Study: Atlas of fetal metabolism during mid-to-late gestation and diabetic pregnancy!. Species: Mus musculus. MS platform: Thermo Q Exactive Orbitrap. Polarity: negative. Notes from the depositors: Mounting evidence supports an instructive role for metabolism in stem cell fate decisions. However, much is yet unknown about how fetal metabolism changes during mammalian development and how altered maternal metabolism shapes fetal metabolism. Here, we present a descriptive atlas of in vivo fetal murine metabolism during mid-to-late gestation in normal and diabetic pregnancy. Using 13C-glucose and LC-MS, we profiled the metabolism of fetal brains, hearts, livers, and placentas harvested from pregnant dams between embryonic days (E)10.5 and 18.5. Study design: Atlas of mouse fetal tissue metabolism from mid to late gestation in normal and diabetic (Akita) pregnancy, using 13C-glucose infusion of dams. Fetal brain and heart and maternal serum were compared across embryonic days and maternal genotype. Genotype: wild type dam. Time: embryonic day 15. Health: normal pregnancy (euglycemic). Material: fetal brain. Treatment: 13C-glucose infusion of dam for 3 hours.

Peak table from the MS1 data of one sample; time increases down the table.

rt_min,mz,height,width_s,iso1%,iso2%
1.89,347.2219,3.1e4,15,-,-
1.95,173.1171,2.1e5,18,-,-
1.95,187.1328,1.8e5,18,-,-
1.95,222.0432,1.2e5,9,-,-
1.95,164.9768,1.0e5,9,-,-
1.95,201.1121,9.9e4,18,-,-
1.95,145.0856,9.6e4,9,-,-
1.95,218.0483,9.1e4,41,-,-
1.95,141.0907,8.3e4,18,-,-
1.95,313.1188,7.9e4,12,-,-
1.95,903.9625,6.7e4,12,-,-
1.95,363.2171,4.8e4,15,-,-
1.95,213.1123,4.7e4,15,-,-
1.95,146.0233,4.3e4,190,-,-
1.95,243.1230,4.3e4,24,-,-
1.95,241.1072,3.7e4,12,-,-
1.95,211.0966,3.5e4,16,-,-
1.99,157.0857,1.9e5,12,-,-
1.99,159.0650,1.7e5,12,-,-
1.99,183.1014,1.4e5,15,-,-
1.99,189.1121,1.4e5,12,-,-
1.99,241.1438,1.3e5,12,-,-
1.99,200.1281,1.1e5,18,-,-
1.99,173.0807,9.0e4,19,-,-
1.99,185.0806,8.9e4,21,-,-
1.99,169.0859,8.5e4,18,-,-
1.99,187.0964,8.2e4,28,-,-
1.99,233.1021,7.4e4,9,-,-
1.99,170.0810,6.9e4,28,-,-
1.99,127.0751,6.7e4,15,-,-
1.99,226.1076,6.0e4,34,-,-
1.99,215.0915,5.9e4,35,-,-
1.99,197.0809,5.5e4,12,-,-
1.99,217.1072,5.1e4,15,-,-
1.99,155.0700,5.1e4,22,-,-
1.99,229.1072,5.0e4,15,-,-
1.99,216.0867,4.9e4,13,-,-
1.99,185.0267,4.9e4,18,-,-
1.99,245.1388,4.8e4,12,-,-
1.99,213.0763,4.7e4,22,-,-
1.99,227.0916,4.6e4,25,-,-
1.99,203.0916,4.5e4,35,-,-
1.99,216.1231,4.1e4,13,-,-
1.99,152.0703,3.9e4,16,-,-
1.99,365.2324,2.9e4,19,-,-
2.05,199.0060,2.2e5,22,-,-
2.05,116.9271,1.3e5,13,-,-
2.05,192.0654,1.2e5,22,-,-
2.05,140.0703,7.7e4,66,-,-
2.05,184.9667,5.4e4,47,-,-
2.05,201.0757,4.6e4,67,-,-
2.05,310.1289,4.2e4,26,-,-
2.05,243.0866,2.8e4,51,-,-
2.10,165.0545,1.3e5,26,-,-
2.10,145.0492,8.2e4,61,-,-
2.10,223.0741,7.3e4,26,-,-
2.10,273.0910,5.8e4,29,-,-
2.10,156.0653,5.4e4,50,-,-
2.10,113.0229,5.0e4,48,-,-
2.10,876.5196,2.5e4,32,-,-
2.10,171.0109,1.8e4,16,-,-
2.10,164.0340,1.8e4,58,-,-
2.16,191.1017,7.6e4,32,-,-
2.16,249.0872,3.0e4,42,-,-
2.16,208.0274,2.8e4,32,-,-
2.16,665.2990,2.3e4,16,-,-
2.16,167.0525,2.1e4,96,-,-
2.21,91.0206,1.8e5,26,-,-
2.21,179.0103,1.6e5,19,-,-
2.21,158.0809,1.0e5,51,-,-
2.21,182.9547,8.4e4,165,-,-
2.21,242.0064,4.8e4,23,-,-
2.21,206.0212,3.1e4,19,-,-
2.21,201.1235,1.8e4,45,-,-
2.21,171.1126,1.7e4,26,-,-
2.21,202.0711,1.4e4,19,-,-
2.21,245.1023,1.4e4,39,-,-
2.27,186.1123,1.3e5,51,9,-
2.27,178.0497,4.9e4,48,-,-
2.27,102.0627,3.7e4,74,-,-
2.27,187.0599,2.5e4,99,-,-
2.27,126.0006,2.3e4,29,-,-
2.27,94.9916,2.0e4,64,-,-
2.27,166.0456,1.9e4,32,-,-
2.27,166.0597,1.8e4,42,-,-
2.27,206.1385,1.6e4,26,-,-
2.32,296.0816,9.7e4,35,15,-
2.32,139.0057,3.4e4,99,-,-
2.32,200.0378,3.0e4,35,-,-
2.32,127.0387,1.4e4,106,-,-
2.37,121.0231,1.0e5,10,-,-
2.37,149.0264,7.5e4,38,-,-
2.37,121.0352,3.1e4,35,-,-
2.37,127.0499,2.2e4,51,-,-
2.37,182.9763,1.9e4,122,-,-
2.37,230.9853,1.9e4,112,-,-
2.37,160.0238,1.7e4,112,-,-
2.37,236.1729,1.3e4,106,-,-
2.42,184.9515,2.7e4,61,-,-
2.42,116.0703,2.3e4,119,-,-
